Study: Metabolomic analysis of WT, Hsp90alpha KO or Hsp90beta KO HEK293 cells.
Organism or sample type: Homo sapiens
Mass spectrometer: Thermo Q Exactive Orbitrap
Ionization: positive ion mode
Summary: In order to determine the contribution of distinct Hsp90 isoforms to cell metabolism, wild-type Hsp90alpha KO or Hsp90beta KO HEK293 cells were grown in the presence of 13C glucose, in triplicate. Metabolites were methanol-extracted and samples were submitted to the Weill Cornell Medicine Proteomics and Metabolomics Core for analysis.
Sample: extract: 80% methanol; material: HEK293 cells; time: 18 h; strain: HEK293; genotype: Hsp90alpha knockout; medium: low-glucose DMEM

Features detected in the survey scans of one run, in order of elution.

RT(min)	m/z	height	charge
8.78	339.064	1.4e5	-
8.78	339.077	1.1e5	-
8.78	366.070	6.2e4	-
8.78	403.112	4.5e4	-
8.78	148.039	4.0e4	-
8.78	148.060	3.7e4	-
8.78	246.028	3.6e4	-
8.78	569.126	3.3e4	-
8.78	542.120	3.3e4	-
8.78	182.026	3.1e4	-
8.78	167.089	3.0e4	-
8.80	207.998	6.8e4	-
8.80	206.060	4.6e4	-
8.80	240.065	3.2e4	-
8.80	150.091	3.0e4	-
8.80	261.121	3.0e4	-
8.80	153.102	2.9e4	-
8.82	228.098	7.3e4	-
8.82	327.080	4.4e4	-
8.82	279.038	4.3e4	-
8.82	252.033	3.4e4	-
8.84	200.023	2.4e5	-
8.84	167.048	1.6e5	-
8.84	134.081	1.5e5	-
8.84	161.092	6.4e4	-
8.84	268.010	6.1e4	-
8.84	246.108	5.2e4	-
8.84	284.143	4.8e4	-
8.84	287.055	4.5e4	-
8.84	102.124	3.9e4	-
8.84	457.190	3.7e4	-
8.84	228.232	3.0e4	-
8.86	302.031	7.8e4	-
8.86	230.051	3.5e4	-
8.86	124.059	3.0e4	-
8.86	249.983	3.0e4	-
8.88	244.129	1.9e5	1
8.88	251.125	8.4e4	-
8.88	295.128	3.5e4	-
8.88	169.079	3.1e4	-
8.90	185.021	7.2e4	-
8.92	104.992	1.3e5	-
8.92	230.113	5.1e4	-
8.92	180.978	4.1e4	-
8.95	222.005	3.1e5	1
8.95	145.097	4.7e4	-
8.97	276.082	1.3e5	-
8.97	152.038	7.1e4	-
8.97	179.994	3.9e4	-
8.99	247.079	2.1e5	1
8.99	132.065	1.6e5	-
8.99	102.130	9.5e4	-
8.99	254.100	6.0e4	-
8.99	219.071	4.6e4	-
8.99	279.001	3.5e4	-
8.99	282.068	3.2e4	-
8.99	348.058	2.9e4	-
9.01	203.102	2.0e5	1
9.01	106.086	8.8e4	-
9.01	206.027	6.6e4	-
9.03	197.090	3.3e5	1
9.03	203.015	1.7e5	-
9.03	298.046	7.5e4	-
9.03	287.074	5.5e4	-
9.03	255.107	4.0e4	-
9.05	211.088	2.3e5	-
9.05	186.112	1.2e5	1
9.05	197.058	1.2e5	-
9.05	272.134	8.1e4	-
9.05	293.063	6.7e4	-
9.05	265.077	5.1e4	-
9.05	281.113	4.6e4	-
9.05	112.076	4.0e4	-
9.05	148.993	3.9e4	-
9.07	205.068	3.3e5	1
9.07	147.076	1.8e5	-
9.07	281.054	9.0e4	-
9.07	194.048	6.6e4	-
9.07	117.066	5.7e4	-
9.07	271.097	3.0e4	-
9.10	378.133	4.7e4	-
9.10	303.036	3.9e4	-
9.12	248.124	7.7e4	-
9.12	126.074	4.0e4	-
9.12	218.113	3.1e4	-
9.14	406.131	4.0e4	-
9.16	107.967	5.1e4	-
9.16	80.948	4.5e4	-
9.16	197.053	3.9e4	-
9.16	225.029	3.0e4	-
9.16	380.166	2.9e4	-
9.18	429.092	1.6e5	1
9.18	207.097	7.1e4	-
9.18	186.107	6.6e4	-
9.18	464.102	3.6e4	-
9.20	128.953	2.2e5	-
9.20	412.127	1.2e5	1
9.20	388.138	9.1e4	-
9.20	262.981	8.0e4	-
9.20	389.142	6.7e4	-
9.20	434.108	4.3e4	-
9.20	247.004	3.9e4	-
9.20	100.039	3.4e4	-
9.22	260.171	6.2e4	-
9.25	177.087	1.8e5	-
9.25	166.044	3.4e4	-
9.27	174.087	3.2e4	-
9.29	247.140	2.6e5	1
9.29	286.003	7.7e4	-
9.29	159.076	5.1e4	-
9.29	371.113	4.8e4	-
9.29	368.006	2.9e4	-
9.31	375.063	9.2e4	-
9.31	286.053	9.1e4	-
9.31	401.214	6.1e4	-
9.31	206.102	5.8e4	-
9.31	74.024	3.9e4	-
9.31	250.010	3.7e4	-
9.31	457.111	3.6e4	-
9.33	149.027	3.6e5	1
9.33	183.043	1.7e5	-
9.33	245.027	9.1e4	-
9.33	353.081	6.0e4	-
9.33	243.109	6.0e4	-
9.33	146.019	5.0e4	-
9.33	391.028	4.9e4	-
9.33	250.150	4.9e4	-
9.33	225.991	4.8e4	-
9.33	252.144	3.3e4	-
9.33	294.994	3.2e4	-
9.35	148.097	2.2e5	-
9.35	204.009	1.8e5	-
9.35	229.118	1.6e5	-
9.35	234.108	7.9e4	-
9.35	247.129	6.7e4	-
9.35	167.053	6.2e4	-
9.35	369.046	6.1e4	-
9.35	397.045	5.2e4	-
9.35	227.007	4.8e4	-
9.35	256.090	4.6e4	-
9.35	102.131	4.0e4	-
9.35	331.099	3.3e4	-
9.35	254.080	3.0e4	-
9.37	350.154	1.1e5	-
9.37	261.144	1.0e5	-
9.37	270.025	4.5e4	-
9.37	267.975	3.1e4	-
9.40	375.198	1.1e5	-
9.40	290.160	7.9e4	-
9.40	390.083	4.5e4	-
9.40	372.136	3.7e4	-
9.40	344.134	3.7e4	-
9.40	164.930	3.7e4	-
9.40	263.073	3.3e4	-
9.40	369.224	3.2e4	-
9.42	250.139	4.4e4	-
9.42	308.091	4.3e4	-
9.42	262.128	3.6e4	-
9.42	320.065	3.3e4	-
9.44	326.085	1.3e5	-
9.44	198.089	1.2e5	-
9.44	285.059	9.8e4	-
9.44	269.081	9.3e4	-
9.44	147.022	8.4e4	-
9.44	113.034	4.1e4	-
9.44	786.163	4.0e4	-
9.44	168.065	3.5e4	-
9.44	307.040	3.4e4	-
9.44	169.097	3.4e4	-
9.44	181.163	3.3e4	-
9.44	317.181	3.3e4	-
9.46	213.098	1.9e5	-
9.46	467.119	6.3e4	-
9.46	158.037	6.0e4	-
9.46	152.082	5.4e4	-
9.46	87.079	4.1e4	-
9.46	81.053	3.8e4	-
9.46	365.069	3.8e4	-
9.46	156.138	3.4e4	-
9.46	191.164	3.3e4	-
9.46	216.033	3.1e4	-
9.46	142.050	3.1e4	-
9.48	176.041	3.7e5	-
9.48	362.094	6.4e4	-
9.48	219.134	6.3e4	-
9.48	124.039	5.3e4	-
9.48	338.050	4.9e4	-
9.48	164.143	3.9e4	-
9.48	205.118	3.6e4	-
9.48	340.100	3.3e4	-
9.50	296.066	2.4e5	-
9.50	537.194	2.4e5	-
9.50	283.102	1.4e5	-
9.50	221.018	9.4e4	-
9.50	410.176	8.8e4	-
9.50	433.143	8.7e4	-
9.50	356.078	8.3e4	-
9.50	271.060	6.3e4	-
9.50	125.090	5.7e4	-
9.50	177.425	3.4e4	-
